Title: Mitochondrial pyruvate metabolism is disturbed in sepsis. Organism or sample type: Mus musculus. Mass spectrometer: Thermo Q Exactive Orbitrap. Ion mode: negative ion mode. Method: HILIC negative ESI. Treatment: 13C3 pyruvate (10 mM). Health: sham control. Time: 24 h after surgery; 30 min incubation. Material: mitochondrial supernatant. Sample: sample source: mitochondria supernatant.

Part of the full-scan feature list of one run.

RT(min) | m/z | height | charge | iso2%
10.11 | 285.029 | 1.1e6 | - | -
10.11 | 365.154 | 7.8e5 | - | -
10.11 | 270.081 | 4.9e5 | - | -
10.12 | 265.980 | 1.7e6 | - | -
10.12 | 144.027 | 3.4e5 | - | -
10.12 | 347.143 | 3.4e5 | - | -
10.13 | 89.016 | 7.4e6 | - | -
10.13 | 186.006 | 2.6e6 | - | -
10.13 | 205.959 | 5.3e5 | - | -
10.13 | 273.938 | 3.1e5 | - | -
10.14 | 352.206 | 9.4e5 | - | -
10.14 | 203.031 | 3.2e5 | - | -
10.14 | 170.910 | 3.2e5 | - | -
10.17 | 316.033 | 2.8e6 | - | -
10.18 | 279.118 | 3.4e5 | - | -
10.21 | 432.134 | 5.8e5 | - | -
10.22 | 329.984 | 3.0e5 | - | -
10.23 | 297.982 | 8.4e5 | - | -
10.24 | 181.045 | 1.4e6 | - | -
10.24 | 298.980 | 4.5e5 | - | -
10.24 | 134.895 | 3.4e5 | - | -
10.25 | 380.237 | 6.0e6 | 1 | -
10.25 | 296.984 | 1.1e6 | - | -
10.25 | 187.995 | 8.4e5 | - | -
10.25 | 364.241 | 6.9e5 | - | -
10.25 | 432.269 | 5.4e5 | - | -
10.25 | 163.004 | 5.3e5 | - | -
10.25 | 263.034 | 3.7e5 | - | -
10.25 | 235.908 | 3.7e5 | - | -
10.26 | 162.020 | 1.1e6 | - | -
10.26 | 174.019 | 4.4e5 | - | -
10.26 | 134.025 | 4.2e5 | - | -
10.26 | 379.233 | 3.4e5 | - | -
10.27 | 328.987 | 8.5e5 | - | -
10.27 | 189.944 | 3.4e5 | - | -
10.31 | 108.029 | 4.6e6 | - | -
10.31 | 92.023 | 2.9e6 | - | -
10.31 | 122.045 | 1.6e6 | - | -
10.31 | 199.055 | 7.6e5 | - | -
10.31 | 428.237 | 3.5e5 | - | -
10.32 | 202.023 | 2.8e6 | - | -
10.32 | 204.967 | 3.9e5 | - | -
10.33 | 327.989 | 8.0e5 | - | -
10.34 | 249.144 | 6.2e5 | - | -
10.35 | 219.000 | 7.6e5 | - | -
10.36 | 113.024 | 2.2e6 | - | -
10.36 | 146.966 | 1.3e6 | - | -
10.36 | 90.010 | 6.5e5 | - | -
10.36 | 90.027 | 5.3e5 | - | -
10.37 | 265.139 | 1.1e6 | - | -
10.40 | 349.159 | 5.2e5 | - | -
10.44 | 147.030 | 4.4e5 | - | -
10.47 | 138.067 | 3.2e5 | - | -
10.48 | 174.996 | 3.9e6 | - | -
10.48 | 90.021 | 5.5e5 | - | -
10.48 | 313.023 | 4.3e5 | - | -
10.50 | 170.043 | 6.2e5 | - | -
10.50 | 147.030 | 4.3e5 | - | -
10.51 | 90.020 | 1.1e6 | - | -
10.51 | 254.024 | 8.7e5 | - | -
10.52 | 216.048 | 1.9e6 | - | -
10.52 | 214.032 | 3.5e5 | - | -
10.53 | 200.017 | 5.7e6 | - | -
10.53 | 421.235 | 4.8e5 | - | -
10.55 | 282.019 | 3.6e5 | - | -
10.60 | 171.030 | 6.3e5 | - | -
10.60 | 147.030 | 4.9e5 | - | -
10.60 | 242.872 | 3.0e5 | - | -
10.61 | 237.871 | 5.0e5 | - | -
10.62 | 271.939 | 3.5e5 | - | -
10.64 | 201.025 | 1.6e6 | - | -
10.65 | 317.975 | 5.8e5 | - | -
10.66 | 235.978 | 3.2e5 | - | -
10.67 | 86.061 | 7.7e5 | - | -
10.68 | 238.869 | 4.9e5 | - | -
10.69 | 316.977 | 3.2e5 | - | -
10.70 | 139.038 | 7.8e5 | - | -
10.70 | 157.012 | 5.1e5 | - | -
10.71 | 117.056 | 6.8e6 | - | -
10.71 | 169.012 | 5.3e6 | - | -
10.71 | 146.966 | 1.0e6 | - | -
10.71 | 210.090 | 6.4e5 | - | -
10.72 | 158.893 | 4.5e5 | - | -
10.73 | 156.991 | 5.1e5 | - | -
10.73 | 199.028 | 3.1e5 | - | -
10.74 | 147.030 | 4.9e5 | - | -
10.75 | 167.032 | 4.4e5 | - | -
10.76 | 401.129 | 6.8e5 | - | -
10.77 | 117.056 | 7.2e6 | - | -
10.77 | 146.966 | 1.2e6 | - | -
10.77 | 240.123 | 3.4e5 | - | -
10.78 | 213.038 | 1.4e6 | - | -
10.80 | 169.050 | 4.7e5 | - | -
10.80 | 305.022 | 3.4e5 | - | -
10.83 | 143.991 | 1.9e6 | - | -
10.85 | 185.007 | 4.1e5 | - | -
10.87 | 154.996 | 4.0e5 | - | -
10.88 | 156.001 | 5.7e5 | - | -
10.88 | 147.030 | 4.9e5 | - | -
10.88 | 124.984 | 4.2e5 | - | -
10.89 | 232.118 | 3.6e5 | - | -
10.91 | 117.056 | 8.2e6 | 1 | -
10.91 | 169.012 | 7.9e6 | 1 | 5
10.91 | 100.934 | 7.8e6 | - | -
10.91 | 158.119 | 6.1e6 | 1 | -
10.91 | 119.035 | 5.1e6 | - | -
10.91 | 185.043 | 4.0e6 | 1 | -
10.91 | 197.006 | 3.0e6 | 1 | -
10.91 | 127.001 | 2.3e6 | - | -
10.91 | 171.986 | 2.3e6 | - | -
10.91 | 234.134 | 2.2e6 | 1 | -
10.91 | 223.019 | 1.9e6 | - | -
10.91 | 161.914 | 1.7e6 | - | -
10.91 | 205.071 | 1.6e6 | - | -
10.91 | 302.232 | 1.5e6 | - | -
10.91 | 146.966 | 1.1e6 | - | -
10.91 | 194.095 | 9.4e5 | - | -
10.91 | 251.014 | 7.6e5 | - | -
10.91 | 199.059 | 7.3e5 | - | -
10.91 | 240.870 | 6.9e5 | - | -
10.91 | 182.996 | 6.3e5 | - | -
10.91 | 172.061 | 5.7e5 | - | -
10.91 | 176.909 | 5.3e5 | - | -
10.91 | 171.027 | 4.6e5 | - | -
10.91 | 234.871 | 4.5e5 | - | -
10.91 | 186.150 | 4.2e5 | - | -
10.91 | 144.967 | 4.2e5 | - | -
10.91 | 178.973 | 3.9e5 | - | -
10.91 | 156.999 | 3.8e5 | - | -
10.91 | 174.908 | 3.7e5 | - | -
10.91 | 199.022 | 3.6e5 | - | -
10.91 | 172.134 | 3.5e5 | - | -
10.91 | 173.909 | 3.4e5 | - | -
10.91 | 236.870 | 3.2e5 | - | -
10.91 | 196.092 | 3.1e5 | - | -
10.95 | 240.123 | 4.1e5 | - | -
10.96 | 262.129 | 4.0e5 | - | -
10.99 | 155.035 | 4.9e5 | - | -
11.01 | 147.030 | 4.7e5 | - | -
11.03 | 418.225 | 4.0e5 | - | -
11.06 | 240.124 | 4.0e5 | - | -
11.07 | 158.893 | 3.9e5 | - | -
11.08 | 117.056 | 6.8e6 | - | -
11.10 | 158.893 | 3.3e5 | - | -
11.11 | 390.230 | 1.3e6 | - | -
11.14 | 100.934 | 7.9e6 | - | -
11.14 | 88.012 | 1.7e6 | - | -
11.14 | 146.966 | 7.3e5 | - | -
11.14 | 155.035 | 5.3e5 | - | -
11.14 | 158.893 | 4.2e5 | - | -
11.14 | 240.123 | 3.8e5 | - | -
11.17 | 147.030 | 4.7e5 | - | -
11.19 | 163.061 | 3.1e5 | - | -
11.21 | 155.035 | 5.6e5 | - | -
11.24 | 240.124 | 3.6e5 | - | -
11.28 | 240.123 | 3.6e5 | - | -
11.29 | 158.893 | 3.9e5 | - | -
11.30 | 155.035 | 5.2e5 | - | -
11.34 | 246.134 | 4.5e5 | - | -
11.34 | 240.123 | 4.0e5 | - | -
11.34 | 143.021 | 3.0e5 | - | -
11.35 | 155.035 | 5.0e5 | - | -
11.38 | 100.934 | 8.1e6 | - | -
11.40 | 240.123 | 4.1e5 | - | -
11.40 | 286.089 | 3.2e5 | - | -
11.41 | 205.091 | 1.4e6 | - | -
11.42 | 88.004 | 6.2e5 | - | -
11.42 | 147.030 | 4.7e5 | - | -
11.46 | 147.030 | 4.5e5 | - | -
11.47 | 188.093 | 2.2e6 | - | -
11.47 | 158.893 | 3.8e5 | - | -
11.49 | 158.046 | 1.1e6 | - | -
11.52 | 158.893 | 3.3e5 | - | -
11.52 | 170.046 | 3.1e5 | - | -
11.54 | 240.048 | 3.4e5 | - | -
11.55 | 166.087 | 3.0e6 | - | -
11.57 | 147.030 | 4.1e5 | - | -
11.58 | 133.051 | 2.5e6 | - | -
11.58 | 99.009 | 1.7e6 | - | -
11.58 | 139.040 | 4.4e5 | - | -
11.58 | 153.019 | 3.2e5 | - | -
11.59 | 158.893 | 3.7e5 | - | -
11.60 | 147.030 | 4.1e5 | - | -
11.64 | 155.002 | 9.7e6 | 1 | -
11.64 | 142.051 | 1.8e6 | - | -
11.64 | 156.067 | 1.4e6 | - | -
11.68 | 240.124 | 4.4e5 | - | -
11.69 | 203.056 | 3.1e6 | - | -
11.69 | 147.030 | 4.3e5 | - | -
11.69 | 100.926 | 3.3e5 | - | -
11.70 | 160.061 | 1.3e6 | - | -
11.72 | 240.123 | 4.0e5 | - | -
11.74 | 100.934 | 8.5e6 | - | -
11.75 | 147.030 | 4.2e5 | - | -
11.76 | 224.092 | 4.1e5 | - | -
11.77 | 240.123 | 4.3e5 | - | -
11.78 | 184.061 | 3.7e6 | - | -
11.78 | 155.035 | 7.7e5 | - | -
11.83 | 212.075 | 9.3e6 | - | -
11.83 | 100.934 | 8.7e6 | - | -
11.83 | 126.056 | 5.1e5 | - | -
11.83 | 185.065 | 3.0e5 | - | -
11.84 | 211.022 | 7.0e5 | - | -
11.84 | 114.020 | 6.7e5 | - | -
11.84 | 189.040 | 3.2e5 | - | -
11.85 | 227.053 | 3.0e5 | - | -
11.86 | 111.045 | 4.9e5 | - | -
11.93 | 185.045 | 9.3e5 | - | -
11.94 | 227.041 | 6.6e5 | - | -
11.94 | 197.012 | 4.3e5 | - | -
11.94 | 147.030 | 4.2e5 | - | -
11.94 | 186.002 | 3.5e5 | - | -
11.99 | 432.241 | 3.5e5 | - | -
12.00 | 153.056 | 8.2e5 | - | -
12.00 | 216.160 | 3.4e5 | - | -
12.01 | 123.045 | 6.6e5 | - | -
12.01 | 233.102 | 6.4e5 | - | -
12.01 | 147.030 | 4.1e5 | - | -
12.02 | 155.002 | 9.1e6 | - | -
12.03 | 100.934 | 8.0e6 | - | -
12.03 | 200.056 | 4.2e5 | - | -
12.03 | 158.893 | 3.3e5 | - | -
12.03 | 139.004 | 3.0e5 | - | -
12.04 | 116.035 | 9.7e5 | - | -
12.07 | 170.082 | 3.2e6 | 1 | -
12.07 | 153.056 | 9.2e5 | - | -
12.07 | 87.044 | 4.4e5 | - | -
12.08 | 200.165 | 2.3e6 | 1 | -
12.12 | 100.934 | 8.3e6 | - | -
12.12 | 109.066 | 3.6e5 | - | -
12.15 | 141.019 | 4.2e5 | - | -
12.20 | 153.056 | 7.9e5 | - | -
12.20 | 147.030 | 3.8e5 | - | -
12.20 | 218.103 | 3.8e6 | 1 | -
12.23 | 99.045 | 1.1e6 | - | -
12.24 | 350.162 | 3.8e5 | - | -
12.25 | 220.082 | 1.0e6 | - | -
12.26 | 265.030 | 4.3e5 | - | -
12.31 | 100.934 | 8.8e6 | - | -
12.31 | 234.098 | 2.4e6 | 1 | -
12.32 | 352.156 | 6.7e6 | 1 | 3
12.32 | 183.027 | 4.7e6 | 1 | -
12.32 | 116.921 | 3.7e6 | - | -
12.32 | 187.061 | 3.4e6 | 1 | -
12.32 | 132.923 | 3.4e6 | - | -
12.32 | 147.066 | 1.9e6 | - | -
12.32 | 189.077 | 1.7e6 | - | -
12.32 | 225.038 | 9.3e5 | - | -
12.32 | 139.040 | 3.2e5 | - | -
12.32 | 284.074 | 3.0e5 | - | -
12.35 | 171.030 | 4.2e5 | - | -
12.38 | 219.143 | 8.6e5 | - | -
12.40 | 112.004 | 3.0e5 | - | -
12.42 | 147.030 | 5.0e5 | - | -
12.43 | 211.058 | 3.7e5 | - | -
12.43 | 139.040 | 3.1e5 | - | -
12.44 | 100.934 | 8.6e6 | - | -
12.44 | 353.160 | 9.2e5 | - | -
12.46 | 218.139 | 7.7e6 | - | -
12.46 | 114.092 | 2.4e6 | - | -
12.49 | 212.056 | 5.4e5 | - | -
12.50 | 147.030 | 4.4e5 | - | -
12.50 | 346.054 | 3.1e5 | - | -
12.51 | 139.040 | 3.9e5 | - | -
12.52 | 167.035 | 3.2e5 | - | -
12.52 | 268.095 | 3.1e5 | - | -
12.53 | 389.243 | 3.6e5 | - | -
12.54 | 147.030 | 4.8e5 | - | -
12.55 | 154.015 | 2.7e6 | - | -
12.58 | 230.103 | 5.2e5 | - | -
12.58 | 112.040 | 4.9e5 | - | -
12.59 | 158.893 | 3.5e5 | - | -
12.61 | 155.002 | 8.5e6 | - | -
12.64 | 113.024 | 4.5e6 | - | -
12.64 | 214.072 | 4.6e5 | - | -
12.66 | 139.040 | 4.1e5 | - | -
12.68 | 210.077 | 6.0e5 | - | -
12.71 | 280.158 | 3.0e5 | - | -
12.72 | 316.138 | 5.8e5 | - | -
12.74 | 87.009 | 9.2e6 | - | -
12.74 | 198.077 | 1.1e6 | - | -
12.74 | 139.040 | 4.2e5 | - | -
12.74 | 140.072 | 3.5e5 | - | -
12.75 | 155.002 | 8.3e6 | - | -
12.75 | 100.934 | 8.2e6 | - | -
12.75 | 141.056 | 2.6e6 | - | -
12.75 | 144.067 | 2.4e6 | - | -
12.75 | 240.124 | 7.1e5 | - | -
12.75 | 171.030 | 4.1e5 | - | -
12.75 | 226.072 | 3.3e5 | - | -
12.76 | 157.051 | 9.3e5 | - | -
12.76 | 228.087 | 5.6e5 | - | -
12.76 | 244.082 | 3.0e5 | - | -
12.79 | 174.077 | 3.0e5 | - | -
12.80 | 115.004 | 1.1e6 | - | -
12.81 | 147.030 | 6.3e5 | - | -
12.81 | 139.040 | 4.2e5 | - | -
12.83 | 246.170 | 4.6e5 | - | -
12.84 | 135.045 | 4.4e5 | - | -
12.84 | 171.030 | 4.0e5 | - | -
12.86 | 302.159 | 9.1e5 | 1 | -
12.86 | 154.051 | 3.0e5 | - | -
12.88 | 130.059 | 3.6e5 | - | -
12.91 | 288.108 | 3.0e5 | - | -
12.92 | 129.056 | 5.4e6 | - | -
12.92 | 147.030 | 6.5e5 | - | -
12.92 | 284.113 | 3.4e5 | - | -
12.95 | 155.002 | 8.4e6 | - | -
12.95 | 183.033 | 4.7e5 | - | -
12.97 | 169.048 | 3.5e6 | - | -
12.97 | 139.040 | 4.4e5 | - | -
13.00 | 194.118 | 3.3e5 | - | -
13.01 | 147.030 | 8.9e5 | - | -
13.02 | 100.934 | 7.4e6 | - | -
13.02 | 186.077 | 1.5e6 | - | -
13.02 | 240.124 | 7.5e5 | - | -
13.03 | 242.139 | 3.0e6 | - | -
13.03 | 230.175 | 9.1e5 | - | -
13.05 | 152.072 | 5.2e5 | - | -
13.06 | 94.030 | 2.4e6 | - | -
13.06 | 123.009 | 4.1e5 | - | -
13.08 | 147.030 | 7.8e5 | - | -
13.09 | 156.103 | 4.4e6 | - | -
13.09 | 125.061 | 1.5e6 | - | -
13.09 | 173.101 | 5.1e5 | - | -
13.09 | 171.030 | 4.5e5 | - | -
13.09 | 243.142 | 4.2e5 | - | -
13.09 | 139.040 | 4.2e5 | - | -
13.13 | 147.030 | 9.4e5 | - | -
13.13 | 83.050 | 3.3e5 | - | -
13.16 | 318.154 | 3.4e5 | - | -
13.20 | 169.050 | 1.8e6 | - | -
13.20 | 147.030 | 1.2e6 | - | -
13.20 | 168.067 | 1.0e6 | - | -
13.22 | 128.072 | 5.5e5 | - | -
13.23 | 240.124 | 8.2e5 | - | -
13.23 | 259.165 | 3.1e5 | - | -
13.23 | 147.030 | 1.3e6 | - | -
13.24 | 155.002 | 8.6e6 | - | -
13.24 | 171.066 | 2.8e6 | - | -
13.24 | 154.087 | 2.1e6 | - | -
13.24 | 182.046 | 4.6e5 | - | -
13.27 | 169.017 | 1.5e6 | - | -
13.35 | 147.030 | 1.8e6 | - | -
13.36 | 94.981 | 3.1e6 | - | -
13.36 | 108.996 | 1.6e6 | - | -
13.37 | 103.004 | 3.3e6 | - | -
13.39 | 126.020 | 9.0e5 | - | -
13.41 | 379.134 | 3.5e6 | 1 | -
13.41 | 401.116 | 6.9e5 | - | -
13.42 | 139.040 | 3.4e5 | - | -
13.44 | 258.206 | 4.4e5 | - | -
13.45 | 240.124 | 7.2e5 | - | -
13.46 | 226.108 | 1.3e6 | - | -
13.46 | 232.978 | 8.8e5 | - | -
13.48 | 133.014 | 6.5e6 | - | -
13.49 | 127.040 | 3.7e6 | - | -
13.49 | 147.030 | 3.4e6 | - | -
13.49 | 154.947 | 1.1e6 | - | -
13.49 | 230.139 | 4.4e5 | - | -
13.49 | 139.040 | 4.1e5 | - | -
13.49 | 174.955 | 4.0e5 | - | -
13.51 | 164.072 | 3.9e5 | - | -
13.52 | 133.014 | 7.5e6 | - | -
13.52 | 212.910 | 8.4e5 | - | -
13.56 | 240.124 | 7.5e5 | - | -
13.57 | 147.030 | 4.9e6 | - | -
13.58 | 274.165 | 1.1e6 | - | -
13.60 | 251.055 | 6.2e5 | - | -
13.62 | 228.196 | 7.3e5 | - | -
13.66 | 240.087 | 3.9e5 | - | -
13.67 | 139.040 | 3.1e5 | - | -
13.69 | 143.071 | 4.9e6 | - | -
13.70 | 186.973 | 1.3e6 | - | -
13.71 | 199.022 | 3.8e5 | - | -
13.72 | 191.092 | 1.5e6 | 1 | -
13.75 | 173.957 | 5.8e5 | - | -
13.75 | 271.202 | 4.7e5 | - | -
13.75 | 225.074 | 3.1e5 | - | -
13.76 | 87.047 | 4.1e5 | - | -
13.79 | 113.022 | 1.4e6 | 1 | -
13.79 | 144.075 | 3.9e5 | - | -
13.80 | 240.124 | 7.5e5 | - | -
13.80 | 254.960 | 3.9e5 | - | -
13.80 | 139.040 | 3.6e5 | - | -
13.82 | 182.118 | 6.6e5 | - | -
13.85 | 183.066 | 3.4e5 | - | -
13.86 | 172.958 | 5.4e6 | - | -
13.86 | 161.082 | 1.7e6 | - | -
13.86 | 240.124 | 8.2e5 | - | -
13.86 | 270.097 | 6.3e5 | - | -
13.86 | 179.035 | 5.2e5 | - | -
13.87 | 214.108 | 8.9e5 | - | -
13.90 | 312.144 | 4.4e5 | - | -
13.94 | 199.007 | 4.0e5 | - | -
13.96 | 182.082 | 1.2e6 | - | -
13.97 | 252.123 | 8.0e5 | - | -
13.98 | 210.040 | 5.6e5 | - | -
13.98 | 139.040 | 3.3e5 | - | -
14.00 | 158.082 | 3.2e6 | 1 | -
